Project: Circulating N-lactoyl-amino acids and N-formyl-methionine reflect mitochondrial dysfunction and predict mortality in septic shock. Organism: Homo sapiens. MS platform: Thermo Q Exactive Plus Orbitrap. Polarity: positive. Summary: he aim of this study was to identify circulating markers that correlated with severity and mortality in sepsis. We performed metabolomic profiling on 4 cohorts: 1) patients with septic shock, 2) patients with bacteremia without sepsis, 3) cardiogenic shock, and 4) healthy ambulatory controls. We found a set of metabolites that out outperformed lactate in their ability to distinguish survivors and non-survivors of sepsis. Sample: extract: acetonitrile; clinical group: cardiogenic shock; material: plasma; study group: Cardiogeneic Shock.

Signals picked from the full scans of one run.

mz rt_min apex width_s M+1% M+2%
208.064 4.91 7.2e4 5 - -
125.071 4.92 8.2e5 5 - -
626.079 4.92 2.6e5 6 - -
120.102 4.92 2.3e5 6 - -
376.051 4.92 2.2e5 5 - -
127.019 4.92 1.9e5 7 - -
648.061 4.92 1.5e5 5 - -
115.061 4.92 1.3e5 12 - -
253.032 4.92 1.2e5 5 - -
693.362 4.92 1.1e5 5 - -
145.133 4.92 9.3e4 12 - -
782.567 4.92 8.5e4 6 - -
136.062 4.92 6.8e4 11 - -
205.120 4.94 1.1e6 10 - -
523.047 4.94 7.1e5 7 12 19
398.033 4.94 6.4e5 7 - -
300.174 4.94 2.6e5 8 - -
273.018 4.94 2.0e5 7 - -
143.118 4.94 9.7e4 6 - -
175.116 4.94 9.4e4 7 - -
126.069 4.94 6.0e4 5 - -
204.104 4.96 7.4e5 8 - -
204.144 4.96 5.8e5 8 - -
420.014 4.96 2.9e5 5 - -
691.346 4.96 2.0e5 6 - -
244.111 4.96 1.4e5 12 - -
113.034 4.96 1.0e5 5 - -
347.217 4.98 7.9e5 6 17 -
167.031 4.98 6.5e5 7 - -
100.112 4.98 4.6e5 8 - -
242.079 4.98 2.7e5 5 - -
229.124 4.98 2.5e5 5 - -
82.065 4.98 1.3e5 12 - -
163.978 4.98 1.1e5 11 - -
457.301 5.00 9.8e5 5 - -
100.076 5.00 4.7e5 12 - -
251.136 5.00 4.2e5 6 - -
277.158 5.00 2.4e5 6 - -
316.982 5.00 2.0e5 5 - -
174.112 5.02 9.9e5 14 - -
316.136 5.02 8.6e5 9 - -
230.152 5.02 8.2e5 5 - -
102.091 5.02 6.6e5 10 - -
254.111 5.02 5.2e5 5 - -
232.129 5.02 2.9e5 10 - -
168.063 5.02 2.6e5 8 - -
196.023 5.02 2.6e5 5 - -
322.156 5.02 1.7e5 9 - -
116.064 5.04 8.2e5 8 - -
140.068 5.04 6.1e5 5 - -
233.063 5.04 6.1e5 7 - -
136.037 5.04 3.8e5 6 - -
166.086 5.04 3.1e5 21 - -
255.095 5.04 2.6e5 6 - -
231.134 5.04 2.3e5 5 - -
443.165 5.06 1.0e6 8 18 -
175.108 5.06 7.8e5 7 - -
433.236 5.06 6.5e5 8 - -
162.112 5.06 4.6e5 7 - -
227.063 5.06 4.3e5 6 - -
230.133 5.06 2.6e5 9 - -
219.047 5.06 2.4e5 7 - -
286.101 5.06 2.2e5 5 - -
233.113 5.06 1.4e5 7 - -
501.198 5.06 9.4e4 5 - -
158.092 5.08 1.1e6 6 - -
304.991 5.08 1.0e6 5 - -
219.026 5.08 1.0e6 16 - -
160.108 5.08 7.2e5 6 - -
292.150 5.08 5.2e5 6 - -
221.042 5.08 4.0e5 6 - -
189.087 5.08 3.8e5 8 - -
284.149 5.08 3.5e5 7 - -
288.084 5.08 3.3e5 6 - -
98.060 5.08 3.2e5 8 - -
131.081 5.08 2.9e5 7 - -
390.105 5.08 2.8e5 14 - -
134.092 5.08 2.7e5 8 - -
505.293 5.08 2.2e5 7 - -
254.100 5.08 1.7e5 5 - -
110.060 5.08 1.2e5 17 - -
99.066 5.08 6.6e4 8 - -
208.069 5.10 1.2e6 13 - -
250.099 5.10 1.1e6 13 - -
391.101 5.10 9.9e5 14 13 -
178.053 5.10 9.5e5 6 - -
648.335 5.10 9.2e5 5 33 -
145.097 5.10 7.9e5 6 - -
389.136 5.10 6.8e5 7 - -
165.076 5.10 6.3e5 3 - -
221.063 5.10 6.3e5 14 - -
215.999 5.10 5.8e5 5 - -
118.122 5.10 5.5e5 13 - -
643.379 5.10 5.0e5 5 - -
397.122 5.10 4.5e5 13 - -
194.118 5.10 4.5e5 26 - -
418.131 5.10 4.1e5 7 - -
230.113 5.10 4.1e5 6 - -
396.150 5.10 3.9e5 7 - -
96.068 5.10 3.6e5 6 - -
211.077 5.10 3.6e5 12 - -
758.568 5.10 3.4e5 22 42 -
187.071 5.10 3.3e5 7 - -
147.044 5.10 3.1e5 14 - -
273.058 5.10 3.1e5 5 - -
645.349 5.10 2.7e5 8 - -
91.054 5.10 2.5e5 17 - -
371.125 5.10 2.5e5 9 - -
160.060 5.10 2.4e5 10 - -
88.039 5.10 2.3e5 12 - -
502.110 5.10 2.1e5 5 - -
289.089 5.10 1.8e5 5 - -
126.091 5.10 1.8e5 17 - -
158.081 5.10 1.3e5 17 - -
215.102 5.10 1.3e5 8 - -
407.075 5.10 1.1e5 9 - -
141.041 5.10 1.0e5 14 - -
83.049 5.10 9.3e4 6 - -
320.196 5.10 8.6e4 14 - -
114.055 5.12 1.2e6 7 - -
345.129 5.12 1.2e6 9 14 -
86.060 5.12 1.1e6 6 - -
261.088 5.12 1.0e6 5 - -
239.106 5.12 1.0e6 6 - -
333.176 5.12 8.0e5 5 - -
295.128 5.12 7.6e5 5 - -
147.076 5.12 7.2e5 8 - -
123.044 5.12 6.7e5 13 - -
509.162 5.12 5.8e5 5 - -
130.050 5.12 5.5e5 17 - -
157.097 5.12 5.1e5 12 - -
328.102 5.12 5.1e5 9 - -
246.108 5.12 4.8e5 8 - -
256.069 5.12 4.3e5 3 - -
245.150 5.12 3.4e5 19 - -
626.352 5.12 3.1e5 6 - -
433.127 5.12 2.9e5 5 - -
637.937 5.12 2.7e5 9 - -
129.054 5.12 2.7e5 9 - -
185.056 5.12 2.6e5 16 - -
113.071 5.12 2.1e5 7 - -
331.128 5.12 2.0e5 9 - -
220.069 5.12 1.9e5 5 - -
180.102 5.12 1.9e5 21 - -
237.981 5.12 1.5e5 5 - -
200.102 5.12 1.5e5 7 - -
217.118 5.12 1.5e5 15 - -
113.034 5.12 1.1e5 13 - -
157.080 5.12 1.0e5 7 - -
73.084 5.12 8.5e4 8 - -
328.139 5.12 7.3e4 12 - -
159.076 5.14 9.8e5 7 - -
306.048 5.14 7.5e5 6 - -
142.063 5.14 6.7e5 7 - -
95.060 5.14 6.3e5 14 - -
133.060 5.14 5.1e5 6 - -
110.071 5.14 3.3e5 8 - -
112.050 5.14 3.1e5 7 - -
115.087 5.14 2.0e5 6 - -
221.113 5.14 2.0e5 6 - -
591.313 5.14 1.9e5 14 48 -
183.076 5.14 1.4e5 7 - -
158.058 5.14 8.6e4 8 - -
380.095 5.16 8.3e5 6 - -
150.077 5.16 6.4e5 6 - -
197.053 5.16 5.7e5 19 - -
115.050 5.16 4.8e5 5 - -
120.081 5.16 4.3e5 21 - -
119.016 5.16 4.1e5 19 - -
186.076 5.16 4.0e5 7 - -
81.045 5.16 3.4e5 15 - -
586.358 5.16 2.9e5 6 - -
137.060 5.16 2.9e5 5 - -
84.044 5.16 2.8e5 32 - -
80.948 5.16 2.8e5 9 - -
203.066 5.16 2.5e5 13 - -
340.113 5.16 2.2e5 5 - -
184.072 5.16 2.0e5 9 - -
166.070 5.16 1.8e5 6 - -
238.074 5.16 1.6e5 8 - -
87.044 5.16 1.5e5 7 - -
104.053 5.16 1.3e5 14 - -
155.081 5.16 9.7e4 10 - -
127.039 5.18 9.7e5 10 - -
111.055 5.18 9.3e5 15 - -
97.028 5.18 9.3e5 10 - -
334.093 5.18 8.8e5 7 15 -
163.060 5.18 7.8e5 9 - -
161.092 5.18 6.9e5 7 - -
175.071 5.18 6.9e5 6 - -
203.063 5.18 5.9e5 13 - -
317.056 5.18 5.1e5 13 15 -
365.105 5.18 4.9e5 12 - -
158.045 5.18 4.4e5 6 - -
133.032 5.18 4.0e5 10 - -
294.100 5.18 4.0e5 6 - -
109.029 5.18 3.9e5 10 - -
172.071 5.18 3.8e5 8 - -
119.049 5.18 3.5e5 12 - -
267.134 5.18 3.3e5 7 - -
477.150 5.18 2.8e5 9 - -
102.045 5.18 2.8e5 9 - -
584.342 5.18 2.6e5 9 - -
126.055 5.18 2.4e5 13 - -
99.044 5.18 2.4e5 12 - -
311.160 5.18 2.3e5 7 - -
192.069 5.18 2.2e5 8 - -
191.139 5.18 2.2e5 12 - -
458.201 5.18 2.2e5 5 - -
429.173 5.18 2.1e5 5 - -
589.298 5.18 2.1e5 10 - -
360.150 5.18 2.0e5 8 - -
169.080 5.18 1.6e5 7 - -
337.142 5.18 1.5e5 12 - -
396.125 5.18 1.5e5 10 - -
203.114 5.18 1.4e5 8 - -
305.186 5.18 1.3e5 10 - -
396.069 5.18 1.2e5 5 - -
481.218 5.18 1.2e5 10 - -
95.024 5.18 1.2e5 12 - -
82.052 5.18 1.1e5 9 - -
220.030 5.18 9.7e4 10 - -
115.039 5.18 9.6e4 6 - -
201.160 5.18 9.5e4 6 - -
311.037 5.18 9.4e4 5 - -
469.171 5.18 6.9e4 7 - -
113.023 5.18 6.8e4 9 - -
269.074 5.20 7.6e5 7 - -
89.042 5.20 5.0e5 10 - -
248.090 5.20 4.4e5 6 - -
168.096 5.20 4.4e5 13 - -
151.070 5.20 3.6e5 9 - -
225.047 5.20 2.5e5 13 - -
205.097 5.20 2.3e5 14 - -
214.118 5.20 2.0e5 12 - -
96.044 5.20 2.0e5 16 - -
227.102 5.20 1.7e5 12 - -
158.129 5.20 1.6e5 7 - -
196.082 5.20 1.5e5 8 - -
178.071 5.20 1.3e5 14 - -
81.033 5.20 1.1e5 9 - -
317.098 5.20 1.0e5 7 - -
760.583 5.20 9.4e4 19 - -
185.103 5.20 9.3e4 7 - -
479.202 5.20 8.7e4 10 - -
87.055 5.20 8.1e4 19 - -
72.044 5.20 7.7e4 14 - -
235.071 5.20 6.6e4 7 - -
186.107 5.21 1.2e6 9 8 -
144.066 5.21 6.5e5 15 - -
281.113 5.21 6.1e5 6 - -
203.044 5.21 5.1e5 13 - -
285.054 5.21 3.6e5 5 - -
272.134 5.21 3.3e5 5 - -
271.074 5.21 3.1e5 13 - -
217.082 5.21 2.4e5 5 - -
254.088 5.21 2.4e5 5 - -
301.118 5.21 2.2e5 13 - -
259.092 5.21 2.1e5 7 - -
255.107 5.21 1.9e5 5 - -
431.221 5.21 1.8e5 9 - -
339.038 5.21 1.5e5 9 - -
390.137 5.21 1.4e5 12 - -
175.119 5.21 1.2e5 13 - -
121.040 5.21 1.1e5 6 - -
150.086 5.21 1.0e5 9 - -
332.095 5.21 8.1e4 5 - -
85.040 5.21 7.8e4 25 - -
201.030 5.23 1.2e6 5 - -
286.119 5.23 1.1e6 6 - -
310.085 5.23 7.8e5 6 - -
259.005 5.23 7.5e5 5 - -
80.049 5.23 7.2e5 33 - -
179.048 5.23 6.5e5 5 - -
321.081 5.23 6.1e5 6 19 -
188.092 5.23 5.3e5 8 - -
195.032 5.23 4.1e5 9 - -
74.060 5.23 2.4e5 14 - -
227.084 5.23 1.8e5 13 - -
105.068 5.23 1.5e5 5 - -
291.118 5.23 1.5e5 9 - -
180.069 5.23 1.4e5 6 - -
258.119 5.23 1.4e5 5 - -
285.117 5.23 1.4e5 8 - -
232.118 5.23 1.3e5 8 - -
477.186 5.23 1.3e5 14 - -
257.074 5.23 9.7e4 5 - -
100.039 5.23 8.6e4 18 - -
82.065 5.23 7.8e4 7 - -
209.092 5.23 7.2e4 10 - -
163.042 5.23 7.0e4 5 - -
132.077 5.25 1.3e6 7 - -
271.092 5.25 9.8e5 6 - -
229.088 5.25 7.9e5 4 - -
242.113 5.25 7.0e5 5 - -
191.103 5.25 6.3e5 7 - -
156.077 5.25 6.2e5 19 - -
161.038 5.25 6.1e5 7 - -
213.043 5.25 5.8e5 9 - -
245.083 5.25 5.5e5 7 - -
372.136 5.25 4.4e5 4 - -
139.050 5.25 4.3e5 7 - -
240.061 5.25 4.1e5 5 - -
189.123 5.25 4.0e5 6 - -
228.084 5.25 4.0e5 6 - -
471.260 5.25 3.2e5 9 - -
142.086 5.25 3.0e5 19 - -
147.113 5.25 2.6e5 9 - -
281.099 5.25 2.5e5 5 - -
326.123 5.25 1.7e5 5 - -
258.108 5.25 1.6e5 7 - -
349.150 5.25 1.6e5 5 - -
254.100 5.25 1.6e5 6 - -
418.156 5.25 1.5e5 13 - -
247.059 5.25 1.5e5 13 - -
244.092 5.25 1.5e5 6 - -
124.039 5.25 1.5e5 16 - -
382.090 5.25 1.4e5 4 - -
136.062 5.25 1.4e5 12 - -
324.150 5.25 1.3e5 5 - -
224.091 5.25 1.0e5 5 - -
170.081 5.25 8.2e4 7 - -
195.121 5.25 5.6e4 15 - -
235.025 5.27 1.2e6 8 - -
457.168 5.27 1.1e6 5 - -
190.107 5.27 9.2e5 7 - -
208.118 5.27 4.1e5 7 - -
249.085 5.27 2.5e5 8 - -
213.098 5.27 2.1e5 6 - -
285.156 5.27 2.0e5 5 - -
136.037 5.27 1.9e5 8 - -
200.014 5.27 1.6e5 7 - -
399.118 5.27 1.5e5 5 - -
385.139 5.27 1.2e5 10 - -
334.139 5.29 6.8e5 6 18 -
308.141 5.29 3.5e5 7 - -
262.128 5.29 3.1e5 7 - -
337.064 5.29 2.3e5 5 - -
210.062 5.29 2.2e5 6 - -
265.104 5.29 2.0e5 6 - -
170.092 5.29 1.7e5 13 - -
227.139 5.29 1.6e5 7 - -
213.123 5.29 1.3e5 7 - -
159.113 5.29 1.1e5 9 - -
172.097 5.29 7.6e4 15 - -
265.031 5.29 7.0e4 9 - -
267.120 5.31 8.4e5 6 - -
330.154 5.31 8.1e5 8 17 -
102.055 5.31 7.4e5 6 - -
215.139 5.31 6.2e5 20 10 -
191.017 5.31 4.5e5 6 - -
278.123 5.31 3.2e5 5 - -
227.128 5.31 2.4e5 5 - -
228.098 5.31 2.3e5 5 - -
304.157 5.31 1.9e5 6 - -
255.145 5.31 1.8e5 5 - -
280.165 5.31 1.7e5 5 - -
194.102 5.31 1.4e5 9 - -
503.278 5.31 1.2e5 6 - -
262.165 5.31 1.1e5 5 - -
208.100 5.31 1.1e5 6 - -
76.076 5.31 1.1e5 8 - -
170.033 5.31 1.0e5 5 - -
359.046 5.31 9.7e4 6 - -
487.255 5.31 8.7e4 6 - -
469.244 5.31 7.2e4 7 - -
101.071 5.31 7.0e4 12 - -
74.024 5.31 6.9e4 5 - -
309.130 5.31 6.8e4 6 - -
333.083 5.31 6.8e4 6 - -
234.134 5.31 5.8e4 7 - -
344.207 5.33 1.0e6 6 15 -
88.076 5.33 6.9e5 19 - -
212.999 5.33 4.5e5 5 - -
195.038 5.33 3.5e5 7 - -
202.069 5.33 2.9e5 9 - -
226.155 5.33 2.5e5 7 - -
173.056 5.33 2.3e5 5 - -
216.098 5.33 2.1e5 5 - -
381.028 5.33 1.8e5 5 - -
184.057 5.33 1.8e5 12 - -
349.103 5.33 1.7e5 6 - -
252.143 5.33 1.7e5 6 - -
176.092 5.33 1.5e5 8 - -
187.144 5.33 1.5e5 12 - -
307.026 5.33 1.4e5 7 - -
230.186 5.33 1.4e5 7 - -
247.129 5.33 1.2e5 5 - -
230.139 5.33 7.4e4 5 - -
117.066 5.35 1.1e6 6 6 -
407.221 5.35 1.1e6 6 18 -
319.136 5.35 4.0e5 4 - -
378.139 5.35 3.5e5 5 - -
93.065 5.35 3.3e5 6 - -
159.076 5.35 3.2e5 5 - -
75.055 5.35 1.8e5 13 - -
531.182 5.35 1.0e5 5 - -
318.095 5.35 9.6e4 8 - -
150.038 5.35 7.7e4 5 - -
104.992 5.35 6.0e4 7 - -
